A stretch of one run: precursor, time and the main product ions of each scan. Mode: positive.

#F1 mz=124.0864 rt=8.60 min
120.0216, 6
124.0865, 100

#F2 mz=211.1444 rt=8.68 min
86.0961, 14
96.0427, 5
99.0614, 9
135.1161, 6
141.9666, 6
154.0641, 6
193.0686, 6
211.1456, 100

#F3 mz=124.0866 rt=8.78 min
83.0575, 11
124.0870, 100

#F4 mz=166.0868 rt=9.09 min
103.0534, 5
107.9682, 6
109.0670, 6
113.0597, 4
120.0819, 100
121.0825, 16
124.0841, 6
139.1192, 5
149.1108, 5
166.0866, 18

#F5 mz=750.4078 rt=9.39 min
147.1163, 7
148.1203, 4
159.1186, 5
175.1071, 7
219.0957, 8
269.0944, 6
271.0753, 9
317.0441, 4
331.1446, 9
333.0758, 7
471.1513, 9
505.1804, 7
632.4325, 4
653.3109, 11
693.3521, 8
694.3461, 8
694.3994, 4
695.3492, 16
709.3765, 100
710.3857, 40
711.3777, 42
712.3851, 19

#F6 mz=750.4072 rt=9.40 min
204.0682, 5
219.0865, 7
255.0426, 4
331.1399, 5
471.1326, 5
653.3230, 5
693.3605, 8
694.3539, 7
695.3503, 6
709.3780, 100
710.3818, 35
711.3782, 52
712.3840, 12
713.3782, 9
750.4139, 5

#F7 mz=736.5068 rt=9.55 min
147.1171, 4
251.0437, 11
327.0780, 35
328.0808, 6
364.1783, 5
383.1421, 28
384.1419, 6
439.2007, 27
440.2113, 11
495.2656, 100
496.2703, 27
551.3258, 9
551.3563, 6
552.3339, 12
607.3912, 24
608.3963, 8
663.3502, 4
663.4531, 92
664.4569, 42
665.4590, 8

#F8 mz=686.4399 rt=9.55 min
133.0824, 3
148.1249, 4
169.0347, 3
191.0049, 3
251.0404, 3
251.1091, 3
287.0225, 3
297.2726, 2
299.0619, 9
360.0249, 2
372.2160, 3
385.1313, 3
419.0021, 3
429.0888, 2
431.0982, 2
439.1968, 2
441.2094, 8
495.2625, 4
497.2625, 4
498.2876, 3
612.3591, 3
642.4749, 2
666.4395, 2
667.4712, 2
669.4109, 3
670.6552, 4
679.5865, 3
686.4353, 100

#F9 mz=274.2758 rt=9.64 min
97.0678, 10
147.9592, 16
217.1495, 10
230.1365, 10
257.1376, 5
272.1600, 10
274.2777, 100

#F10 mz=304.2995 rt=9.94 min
91.0552, 37
92.0580, 4
98.9231, 8
165.1351, 2
175.9541, 3
189.1224, 7
203.1192, 11
212.2400, 20
301.8003, 7
304.3021, 100

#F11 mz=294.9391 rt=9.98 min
90.9762, 100
152.1001, 10
153.1590, 8
158.9653, 56
185.1306, 6
191.0836, 9
193.1917, 13
195.0919, 8
198.2249, 11
213.1186, 9
226.8160, 6
226.9478, 17
229.0749, 10
233.1192, 22
235.2478, 11
254.2874, 13
281.1279, 8
293.1705, 7
293.3014, 7

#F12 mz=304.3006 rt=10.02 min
89.0793, 2
91.0525, 6
92.0572, 2
170.9914, 1
189.1315, 2
199.0753, 3
212.2388, 26
213.2426, 4
215.1289, 3
227.1488, 3
229.1406, 3
244.1552, 1
284.2836, 2
286.1545, 2
302.3224, 5
304.3036, 100

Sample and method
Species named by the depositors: Homo sapiens
MS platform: maXis
Setting: anaerobic
Material: culture supernatant
Strain: Clostridium perfringens WAL-14572
Extract: SPE, 100% methanol elution
Method: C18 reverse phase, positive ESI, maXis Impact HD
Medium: reinforced clostridial medium
Dataset: HMP cultures full set
